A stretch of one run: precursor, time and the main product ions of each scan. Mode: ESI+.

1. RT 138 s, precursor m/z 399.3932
m/z;intensidad
59.065;5
62.062;5
83.087;14
100.113;100
199.074;24
299.163;47
300.289;53
310.277;8
338.965;6
339.237;5
381.315;8
381.336;7
399.395;74

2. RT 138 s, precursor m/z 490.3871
m/z;intensidad
83.083;4
88.079;4
88.113;6
100.113;50
367.331;2
371.237;5
391.282;8
407.235;3
473.131;5
473.278;2
473.338;4
473.359;4
490.384;100

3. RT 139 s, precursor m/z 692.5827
m/z;intensidad
55.057;1
83.089;1
100.113;13
184.073;4
279.230;3
541.326;1
546.357;1
557.458;1
575.464;1
575.490;1
586.326;1
593.477;7
632.164;1
632.314;1
632.407;4
633.357;1
633.430;1
634.394;1
634.421;1
692.581;100

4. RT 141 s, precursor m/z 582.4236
m/z;intensidad
184.074;11
506.361;7
524.371;100
582.424;14

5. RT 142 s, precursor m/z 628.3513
m/z;intensidad
104.108;8
295.229;7
346.021;17
465.236;24
487.285;36
546.353;99
568.321;4
568.338;14
593.490;6
611.468;17
611.504;4
628.356;100

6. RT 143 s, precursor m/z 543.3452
m/z;intensidad
86.100;1
104.108;7
162.945;1
162.954;1
184.072;1
192.958;1
236.983;1
240.105;1
260.925;1
316.947;1
323.222;1
341.307;3
373.193;1
423.211;1
447.224;2
459.217;4
483.307;1
503.253;1
504.797;1
506.289;2
506.358;12
513.804;6
524.385;1
541.599;1
541.640;1
543.344;100

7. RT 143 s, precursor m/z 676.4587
m/z;intensidad
184.073;22
557.160;3
616.175;65
676.451;100

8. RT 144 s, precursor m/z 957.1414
m/z;intensidad
104.107;5
487.279;3
530.389;2
546.351;42
562.321;4
616.171;4
616.193;4
617.181;8
675.232;2
675.246;2
786.492;2
816.018;19
816.505;2
816.546;2
957.146;100

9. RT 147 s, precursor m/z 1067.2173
m/z;intensidad
104.110;7
487.279;9
524.358;3
525.370;9
546.343;16
546.363;14
547.360;9
548.364;5
550.378;2
562.315;4
564.308;4
640.441;4
805.503;4
896.105;6
908.453;2
925.958;6
926.009;4
926.052;12
1006.665;14
1007.563;5
1036.156;3
1037.096;3
1049.062;3
1067.209;100

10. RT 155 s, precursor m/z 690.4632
m/z;intensidad
100.111;1
184.072;16
591.445;1
591.474;1
630.275;1
630.406;1
630.431;1
655.487;1
673.364;1
690.464;100

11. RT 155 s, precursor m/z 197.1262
m/z;intensidad
68.056;7
113.039;85
113.948;52
115.080;26
141.095;39
152.929;76
154.980;10
155.081;100
155.983;10
169.902;21

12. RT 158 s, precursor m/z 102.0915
m/z;intensidad
58.068;11
60.048;100
60.084;18
74.100;8
102.094;59

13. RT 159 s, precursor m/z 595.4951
m/z;intensidad
100.112;8
279.231;11
280.235;3
317.271;4
319.193;10
391.357;4
405.366;7
496.400;3
517.344;5
524.453;7
535.364;20
541.462;5
542.454;3
542.473;5
559.468;20
560.475;70
577.480;42
578.484;30
595.499;100

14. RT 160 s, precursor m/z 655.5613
m/z;intensidad
59.063;9
526.181;5
581.240;4
582.245;29
638.308;100
655.560;87

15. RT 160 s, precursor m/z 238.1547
m/z;intensidad
68.025;4
84.083;27
95.023;4
112.049;15
127.086;7
136.046;5
136.057;5
137.036;24
137.070;10
152.932;8
154.058;12
154.096;11
155.087;11
179.082;20
179.117;11
196.101;9
196.116;18
196.137;25
196.159;12
196.910;24
221.092;13
221.147;25
238.158;100

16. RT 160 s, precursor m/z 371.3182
m/z;intensidad
59.064;100
88.080;12
88.113;43
100.114;53
101.064;13
123.120;5
129.052;50
149.136;21
244.935;7
259.190;48
310.214;7
336.310;23
353.290;16
354.266;48
354.321;16
354.344;20
354.368;32
355.066;24

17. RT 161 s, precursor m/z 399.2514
m/z;intensidad
57.071;2
59.064;3
83.087;2
100.113;6
175.111;2
199.074;22
256.965;5
269.187;2
299.137;2
299.165;29
338.953;5
338.968;20
339.254;3
354.343;5
381.307;3
381.326;2
399.247;100

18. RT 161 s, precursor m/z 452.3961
m/z;intensidad
83.086;6
100.114;19
133.090;8
151.094;4
239.146;47
332.256;6
341.020;4
351.203;4
353.190;8
353.281;11
353.318;9
392.216;18
392.278;14
416.361;6
417.322;4
417.345;4
417.371;10
435.363;72
452.392;100

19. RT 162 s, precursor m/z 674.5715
m/z;intensidad
83.089;1
100.113;15
184.073;5
539.446;1
545.312;1
557.455;3
575.403;2
575.461;1
614.190;1
614.401;1
614.411;1
614.456;1
616.189;1
672.423;1
674.571;100

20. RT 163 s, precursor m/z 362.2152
m/z;intensidad
88.079;3
100.114;14
150.093;4
155.939;5
172.945;7
188.109;11
198.077;4
200.145;4
212.099;4
240.991;3
241.220;5
241.989;5
256.174;5
260.961;5
302.156;38
320.172;9
362.212;100

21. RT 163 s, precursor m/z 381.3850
m/z;intensidad
55.058;5
59.064;5
83.089;9
100.112;100
143.151;4
172.944;12
214.993;5
240.143;5
260.955;20
282.187;8
298.106;6
321.207;83
321.229;8
321.248;6
322.169;6
349.312;9
363.325;11
364.304;20
381.381;28

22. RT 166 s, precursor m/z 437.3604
m/z;intensidad
84.086;5
88.079;3
88.110;1
100.113;5
149.023;3
254.157;5
256.962;1
256.972;7
336.196;6
338.222;3
354.206;3
377.200;3
402.339;13
402.354;3
419.319;3
419.349;2
420.344;11
437.356;100

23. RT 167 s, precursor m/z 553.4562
m/z;intensidad
59.063;23
88.114;2
100.114;14
198.139;2
294.313;4
356.064;6
390.344;2
453.306;4
454.227;2
454.354;3
454.375;10
454.405;1
466.322;11
466.343;3
482.418;1
493.207;4
493.241;20
499.433;15
508.381;5
517.462;9
535.461;3
536.441;3
553.454;100

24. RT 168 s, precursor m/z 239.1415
m/z;intensidad
59.055;1
70.068;2
77.040;1
84.080;6
84.084;1
94.069;2
105.034;6
110.019;2
110.023;9
113.043;2
126.087;2
127.049;13
127.089;1
128.031;1
128.045;2
140.057;2
154.083;3
163.075;11
169.095;1
170.071;2
170.082;7
197.093;19
197.108;3
197.127;2
197.141;7
221.147;1
239.141;100

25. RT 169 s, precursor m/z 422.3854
m/z;intensidad
89.062;5
100.112;17
100.126;4
133.084;5
149.023;14
151.095;16
184.075;14
319.282;100
321.213;40
323.205;9
327.030;19
338.179;8
387.330;6
405.212;6
405.257;6
405.355;33

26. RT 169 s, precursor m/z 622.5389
m/z;intensidad
100.113;15
124.997;2
184.073;53
481.360;2
523.432;3
559.471;4
622.533;100

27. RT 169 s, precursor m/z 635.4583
m/z;intensidad
59.062;3
184.068;1
337.208;2
355.215;15
617.475;1
618.208;1
635.457;100

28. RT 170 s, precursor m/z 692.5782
m/z;intensidad
83.088;1
100.114;12
116.101;1
184.072;10
185.074;1
279.246;1
295.232;1
394.328;1
403.360;1
451.328;1
529.451;1
573.159;1
575.470;9
593.344;2
593.476;7
593.506;2
616.453;1
630.392;1
632.165;1
632.302;1
632.351;1
632.447;2
656.410;1
657.503;1
660.396;1
660.430;1
692.581;100

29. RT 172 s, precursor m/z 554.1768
m/z;intensidad
207.032;12
223.063;23
266.998;22
281.051;21
297.083;4
355.070;75
371.102;100
519.134;6
537.152;10
554.177;26

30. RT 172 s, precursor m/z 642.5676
m/z;intensidad
100.113;2
135.116;1
161.136;1
165.130;2
169.117;1
171.135;2
175.151;1
185.154;2
245.226;3
263.235;8
281.249;20
299.250;2
299.262;4
317.271;17
326.303;1
361.235;8
362.231;3
415.245;2
419.368;2
522.387;5
579.502;6
589.493;3
606.491;1
624.467;1
625.487;5
625.536;4
642.565;100

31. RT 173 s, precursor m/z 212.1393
m/z;intensidad
84.083;37
89.061;15
127.085;34
128.045;51
133.091;14
168.151;16
170.130;16
170.140;5
195.125;97
212.140;100

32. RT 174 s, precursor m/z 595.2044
m/z;intensidad
59.063;27
100.110;3
164.924;1
280.241;3
296.233;4
297.243;8
405.370;5
510.292;11
559.464;7
560.460;13
560.481;12
577.470;7
578.483;22
595.206;100

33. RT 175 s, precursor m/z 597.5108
m/z;intensidad
59.064;5
100.111;15
149.100;4
155.142;5
165.124;8
217.173;4
245.231;12
263.235;10
279.230;14
280.238;8
281.247;61
299.260;23
317.265;37
404.374;18
428.377;4
432.396;5
477.320;6
526.477;18
534.455;11
537.297;6
544.483;22
561.373;5
561.486;36
562.492;100
579.449;9
579.492;67
580.500;19

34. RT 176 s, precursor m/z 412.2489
m/z;intensidad
83.087;14
100.113;100
275.249;6
412.248;99

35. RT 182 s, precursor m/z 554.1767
m/z;intensidad
207.034;12
223.062;29
267.000;23
281.051;23
297.082;9
355.070;78
371.101;100
519.135;6
537.154;9
554.176;29

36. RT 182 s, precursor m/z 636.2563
m/z;intensidad
59.065;4
100.113;24
184.073;3
184.083;1
355.212;6
356.223;4
384.946;1
462.999;1
463.014;3
525.025;11
534.977;2
541.044;2
560.151;2
576.168;2
619.491;2
636.250;100

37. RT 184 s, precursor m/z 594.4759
m/z;intensidad
100.113;10
279.228;6
325.311;6
391.356;4
405.376;8
419.394;5
477.391;6
523.453;7
541.461;13
559.472;100
577.481;56
594.483;68

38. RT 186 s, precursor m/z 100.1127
m/z;intensidad
53.042;5
55.058;100
83.088;70
100.115;51

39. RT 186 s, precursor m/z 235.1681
m/z;intensidad
57.072;9
83.087;6
100.111;13
109.057;2
137.067;1
179.106;27
217.123;2
218.083;2
218.106;2
218.115;5
235.172;100

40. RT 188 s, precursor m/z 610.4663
m/z;intensidad
100.113;22
141.018;2
151.075;14
189.159;2
221.081;7
263.240;2
266.173;5
279.236;8
281.055;3
297.239;10
305.248;2
324.224;2
355.063;4
355.077;4
417.372;40
427.358;2
433.363;8
434.372;14
465.247;2
482.376;5
511.362;2
511.435;2
529.451;5
539.421;3
539.481;2
547.468;11
550.223;8
557.376;16
557.449;12
575.458;5
575.478;5
575.489;5
575.506;7
593.412;9
593.476;16
610.467;100

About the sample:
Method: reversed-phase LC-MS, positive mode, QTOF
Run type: pooled QC
Data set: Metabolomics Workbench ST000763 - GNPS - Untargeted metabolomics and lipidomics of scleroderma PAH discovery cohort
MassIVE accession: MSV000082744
